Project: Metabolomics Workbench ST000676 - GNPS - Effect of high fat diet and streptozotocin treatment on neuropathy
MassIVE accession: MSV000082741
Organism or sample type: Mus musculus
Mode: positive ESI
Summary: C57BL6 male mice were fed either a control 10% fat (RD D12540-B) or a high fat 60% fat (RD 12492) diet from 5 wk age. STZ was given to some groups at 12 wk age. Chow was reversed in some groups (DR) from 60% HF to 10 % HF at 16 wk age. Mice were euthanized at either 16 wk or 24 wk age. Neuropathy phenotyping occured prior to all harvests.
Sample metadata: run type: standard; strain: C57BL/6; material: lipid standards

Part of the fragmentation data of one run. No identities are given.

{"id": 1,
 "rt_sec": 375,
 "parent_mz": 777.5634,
 "m_z": [184.073, 185.076, 718.589, 719.594, 739.567, 777.564],
 "height": [15, 4, 14, 100, 6, 10]}

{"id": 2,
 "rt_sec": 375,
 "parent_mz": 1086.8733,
 "m_z": [184.073, 680.492, 717.585, 718.592, 739.564, 740.571, 1086.866],
 "height": [11, 6, 100, 13, 68, 8, 38]}

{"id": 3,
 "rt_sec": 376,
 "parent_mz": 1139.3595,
 "m_z": [556.496, 739.519, 739.570, 740.535, 740.583, 741.581, 822.574, 1077.440, 1079.328, 1079.519, 1108.335, 1108.849, 1139.346],
 "height": [4, 5, 75, 8, 32, 4, 4, 4, 4, 7, 5, 10, 100]}

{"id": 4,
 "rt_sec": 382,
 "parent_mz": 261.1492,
 "m_z": [59.069, 74.099, 98.976, 99.980, 139.996, 140.009, 140.981, 141.006, 158.994, 159.994, 160.036, 160.043, 160.079, 201.029, 201.064, 220.011, 244.110, 244.131, 244.202],
 "height": [9, 10, 100, 35, 10, 12, 20, 30, 47, 46, 14, 18, 7, 24, 16, 8, 17, 63, 9]}

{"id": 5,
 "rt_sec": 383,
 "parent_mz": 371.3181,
 "m_z": [59.064, 88.115, 129.055, 147.064, 164.955, 166.951, 266.981, 268.976, 354.343, 355.216, 371.315],
 "height": [29, 4, 22, 9, 11, 34, 12, 100, 5, 6, 46]}

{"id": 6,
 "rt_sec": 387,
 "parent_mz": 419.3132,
 "m_z": [57.073, 59.064, 71.088, 127.149, 141.111, 149.024, 275.158, 293.165, 293.190, 419.313],
 "height": [6, 7, 12, 23, 7, 62, 29, 7, 17, 100]}

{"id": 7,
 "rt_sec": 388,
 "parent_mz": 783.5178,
 "m_z": [393.295, 543.190, 579.531, 580.537, 581.530, 581.558, 715.471, 748.438, 766.534, 766.558],
 "height": [8, 12, 100, 97, 28, 9, 4, 4, 29, 23]}

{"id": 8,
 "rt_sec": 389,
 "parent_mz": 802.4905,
 "m_z": [223.975, 445.199, 445.222, 463.208, 532.233, 579.534, 715.461, 802.491],
 "height": [2, 9, 3, 2, 23, 2, 43, 100]}

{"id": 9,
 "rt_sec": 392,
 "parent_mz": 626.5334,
 "m_z": [157.124, 161.132, 165.121, 169.123, 185.113, 197.153, 199.129, 217.146, 241.194, 259.213, 277.213, 291.230, 295.225, 309.233, 309.248, 327.255, 348.335, 591.498, 609.491, 609.514, 626.532],
 "height": [5, 4, 4, 4, 4, 4, 12, 4, 3, 4, 36, 11, 57, 23, 44, 44, 20, 7, 42, 72, 100]}

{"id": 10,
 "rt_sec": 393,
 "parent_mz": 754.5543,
 "m_z": [579.529, 580.538, 580.569, 581.524, 581.544, 582.543],
 "height": [29, 49, 4, 7, 16, 100]}

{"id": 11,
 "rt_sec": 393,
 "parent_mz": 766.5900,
 "m_z": [579.534, 580.536, 581.540],
 "height": [17, 36, 100]}

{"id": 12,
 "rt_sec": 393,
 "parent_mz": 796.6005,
 "m_z": [198.976, 327.288, 526.263, 579.533, 580.537, 779.557, 796.595],
 "height": [5, 4, 3, 74, 78, 16, 100]}

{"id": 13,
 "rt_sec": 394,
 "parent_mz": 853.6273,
 "m_z": [579.532, 580.537, 793.473, 795.507, 795.550, 836.566, 853.624],
 "height": [100, 24, 20, 36, 8, 14, 74]}

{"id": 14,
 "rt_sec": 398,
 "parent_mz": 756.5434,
 "m_z": [59.068, 146.983, 301.130, 365.216, 366.136, 391.277, 573.490, 581.531, 581.567, 583.539, 583.567, 697.473, 698.578, 721.630],
 "height": [6, 17, 20, 6, 18, 26, 46, 36, 8, 20, 4, 100, 31, 9]}

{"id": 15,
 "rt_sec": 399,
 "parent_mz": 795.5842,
 "m_z": [579.533, 778.559, 795.586],
 "height": [100, 20, 14]}

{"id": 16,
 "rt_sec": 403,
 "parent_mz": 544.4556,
 "m_z": [127.112, 266.171, 299.222, 327.249, 355.284, 383.313, 411.345, 509.331, 544.453],
 "height": [3, 6, 9, 36, 31, 72, 27, 3, 100]}

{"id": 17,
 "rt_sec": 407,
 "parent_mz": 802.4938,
 "m_z": [445.202, 532.235, 715.457, 802.490],
 "height": [17, 23, 57, 100]}

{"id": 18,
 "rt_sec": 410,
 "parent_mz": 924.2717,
 "m_z": [223.066, 266.999, 281.051, 297.083, 341.019, 355.069, 371.101, 415.029, 429.089, 445.119, 503.106, 519.138, 651.138, 889.231, 924.263],
 "height": [1, 1, 3, 1, 4, 15, 16, 1, 12, 11, 2, 2, 1, 10, 100]}

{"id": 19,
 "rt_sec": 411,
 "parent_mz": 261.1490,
 "m_z": [54.991, 88.113, 98.975, 99.979, 140.000, 158.998],
 "height": [12, 27, 100, 39, 20, 10]}

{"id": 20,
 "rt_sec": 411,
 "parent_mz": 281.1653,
 "m_z": [122.030, 149.023, 150.026, 151.028, 206.086, 207.090, 281.162],
 "height": [4, 58, 64, 100, 8, 19, 26]}

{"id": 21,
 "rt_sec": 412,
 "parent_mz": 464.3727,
 "m_z": [74.098, 88.112, 149.023, 207.026, 244.890, 332.302, 343.026, 417.323, 429.091, 429.365, 464.369],
 "height": [52, 4, 2, 5, 2, 2, 2, 11, 3, 2, 100]}

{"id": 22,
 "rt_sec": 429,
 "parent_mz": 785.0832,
 "m_z": [146.982, 579.533, 580.537, 601.514, 602.518, 725.507, 726.511, 783.084, 785.080],
 "height": [17, 20, 22, 41, 52, 63, 100, 5, 38]}

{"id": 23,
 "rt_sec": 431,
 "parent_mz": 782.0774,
 "m_z": [230.241, 433.269, 492.343, 493.285, 493.342, 493.372, 511.827, 579.539, 646.434, 646.924, 646.953, 647.435, 647.463, 715.449, 762.594, 763.590, 779.566, 782.073],
 "height": [1, 1, 13, 1, 2, 2, 1, 1, 2, 2, 4, 1, 2, 1, 3, 6, 2, 100]}

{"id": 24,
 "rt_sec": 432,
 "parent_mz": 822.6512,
 "m_z": [184.073, 579.532, 763.595, 764.604, 784.580, 822.657],
 "height": [8, 5, 11, 100, 5, 28]}

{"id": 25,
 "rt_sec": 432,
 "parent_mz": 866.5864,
 "m_z": [601.520, 725.504, 784.580, 866.581],
 "height": [4, 10, 76, 100]}

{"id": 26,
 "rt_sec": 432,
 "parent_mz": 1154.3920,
 "m_z": [602.501, 762.605, 763.616, 764.589, 784.586, 1154.382],
 "height": [8, 70, 9, 7, 100, 65]}

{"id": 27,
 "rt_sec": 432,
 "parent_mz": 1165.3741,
 "m_z": [536.531, 611.600, 612.591, 784.581, 785.565, 785.600, 1165.381],
 "height": [3, 4, 6, 72, 3, 6, 100]}

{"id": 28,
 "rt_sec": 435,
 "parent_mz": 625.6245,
 "m_z": [74.099, 264.267, 282.271, 516.499, 534.521, 552.529, 552.554, 625.627],
 "height": [18, 20, 3, 6, 74, 13, 5, 100]}

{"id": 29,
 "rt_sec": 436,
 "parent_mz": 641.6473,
 "m_z": [88.112, 89.116, 90.069, 90.093, 264.271, 265.272, 282.282, 283.278, 363.170, 516.515, 517.524, 534.513, 534.535, 535.529, 536.526, 552.521, 552.537, 552.547, 553.536, 554.533, 554.559, 574.507, 575.513, 597.492, 639.614, 641.643],
 "height": [14, 8, 2, 1, 9, 6, 3, 1, 1, 2, 1, 9, 8, 11, 12, 3, 2, 1, 4, 2, 3, 1, 1, 2, 2, 100]}

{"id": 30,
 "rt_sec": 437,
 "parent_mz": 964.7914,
 "m_z": [413.265, 574.515, 964.790],
 "height": [17, 100, 67]}

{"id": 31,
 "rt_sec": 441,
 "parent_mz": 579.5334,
 "m_z": [301.141, 579.534],
 "height": [100, 63]}

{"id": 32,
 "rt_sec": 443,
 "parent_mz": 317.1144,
 "m_z": [88.110, 102.122, 128.952, 136.120, 156.066, 256.963, 257.958, 282.241, 300.264, 317.115],
 "height": [4, 1, 1, 2, 2, 12, 1, 2, 10, 100]}

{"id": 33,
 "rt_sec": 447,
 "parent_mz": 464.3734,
 "m_z": [74.098, 301.142, 343.018, 382.402, 429.086, 447.123, 447.345, 464.375],
 "height": [65, 3, 4, 8, 3, 4, 3, 100]}

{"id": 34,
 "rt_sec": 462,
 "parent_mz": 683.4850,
 "m_z": [497.271, 498.274, 553.330, 554.338, 609.394, 610.398, 666.460, 683.490],
 "height": [7, 6, 7, 10, 6, 18, 100, 18]}

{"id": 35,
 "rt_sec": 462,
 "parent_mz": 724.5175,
 "m_z": [496.268, 552.332, 608.398, 663.441, 664.455, 724.514],
 "height": [6, 11, 21, 6, 100, 69]}

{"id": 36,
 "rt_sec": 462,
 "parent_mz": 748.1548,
 "m_z": [86.076, 86.100, 443.288, 688.304],
 "height": [12, 59, 80, 100]}

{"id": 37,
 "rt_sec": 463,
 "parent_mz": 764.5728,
 "m_z": [102.129, 579.534, 663.451, 764.566],
 "height": [12, 54, 5, 100]}

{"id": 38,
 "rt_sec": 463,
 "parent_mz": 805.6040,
 "m_z": [143.117, 143.153, 413.263, 414.264, 415.270, 745.462, 745.504, 745.536],
 "height": [26, 100, 36, 93, 57, 18, 10, 9]}

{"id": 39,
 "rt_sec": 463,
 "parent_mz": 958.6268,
 "m_z": [551.335, 607.385, 663.451, 680.479, 958.622],
 "height": [4, 11, 100, 31, 7]}

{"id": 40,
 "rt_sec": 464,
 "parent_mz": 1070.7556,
 "m_z": [607.388, 663.453, 680.473, 680.498, 1070.753],
 "height": [6, 100, 18, 6, 19]}

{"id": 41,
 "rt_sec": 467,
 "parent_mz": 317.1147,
 "m_z": [88.113, 102.089, 128.950, 132.065, 155.067, 174.115, 210.993, 215.121, 256.966, 256.996, 257.242, 258.247, 300.240, 300.258, 317.112],
 "height": [3, 1, 4, 1, 2, 2, 8, 2, 18, 2, 1, 4, 3, 5, 100]}

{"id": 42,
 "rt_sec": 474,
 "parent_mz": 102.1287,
 "m_z": [60.047, 60.083, 102.127],
 "height": [100, 26, 96]}

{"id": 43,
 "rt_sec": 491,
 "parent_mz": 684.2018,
 "m_z": [147.065, 207.032, 221.084, 267.000, 281.051, 295.102, 341.018, 355.069, 400.983, 429.088, 489.056, 684.201],
 "height": [1, 1, 4, 1, 2, 1, 12, 8, 1, 21, 1, 100]}

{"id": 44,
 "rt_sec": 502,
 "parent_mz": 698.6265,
 "m_z": [88.113, 207.037, 281.043, 295.101, 309.046, 414.271, 453.367, 512.264, 513.242, 551.517, 581.532, 581.559, 583.547, 591.377, 599.552, 601.518, 620.870, 621.428, 625.369, 636.888, 638.815, 639.420, 639.448, 680.576, 681.418, 681.469, 681.595, 698.626],
 "height": [23, 1, 1, 1, 3, 1, 1, 1, 1, 2, 2, 1, 8, 3, 1, 3, 2, 1, 4, 2, 3, 1, 1, 2, 2, 8, 2, 100]}

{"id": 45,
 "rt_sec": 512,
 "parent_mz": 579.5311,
 "m_z": [301.141, 579.529],
 "height": [100, 27]}

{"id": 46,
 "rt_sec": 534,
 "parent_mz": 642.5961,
 "m_z": [341.305, 607.563, 625.574, 642.603],
 "height": [54, 100, 4, 35]}

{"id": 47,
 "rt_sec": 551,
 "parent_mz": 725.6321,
 "m_z": [59.063, 335.124, 335.249, 413.265, 665.470, 725.639],
 "height": [9, 13, 1, 8, 2, 100]}

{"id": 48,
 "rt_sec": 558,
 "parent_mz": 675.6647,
 "m_z": [360.350, 640.625, 641.685, 642.087, 642.282, 642.475, 642.666, 658.636, 675.663],
 "height": [33, 100, 5, 6, 11, 7, 5, 7, 8]}

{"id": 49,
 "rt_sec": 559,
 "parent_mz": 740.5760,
 "m_z": [82.947, 350.344, 360.348, 400.325, 460.352, 640.643, 680.620, 681.620, 682.606, 682.636, 722.619, 722.696, 723.575],
 "height": [10, 8, 7, 7, 17, 4, 89, 100, 10, 11, 19, 10, 6]}

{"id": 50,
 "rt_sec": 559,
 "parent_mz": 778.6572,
 "m_z": [221.047, 237.043, 461.290, 473.326, 491.339, 642.631, 696.595, 725.609, 743.615, 761.628, 778.649],
 "height": [11, 4, 5, 18, 4, 6, 17, 7, 88, 12, 100]}

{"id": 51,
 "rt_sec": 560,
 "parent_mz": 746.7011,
 "m_z": [88.077, 88.113, 89.117, 327.279, 640.618, 664.652, 680.617, 686.619, 686.660, 702.602],
 "height": [14, 79, 11, 5, 16, 5, 100, 52, 11, 7]}
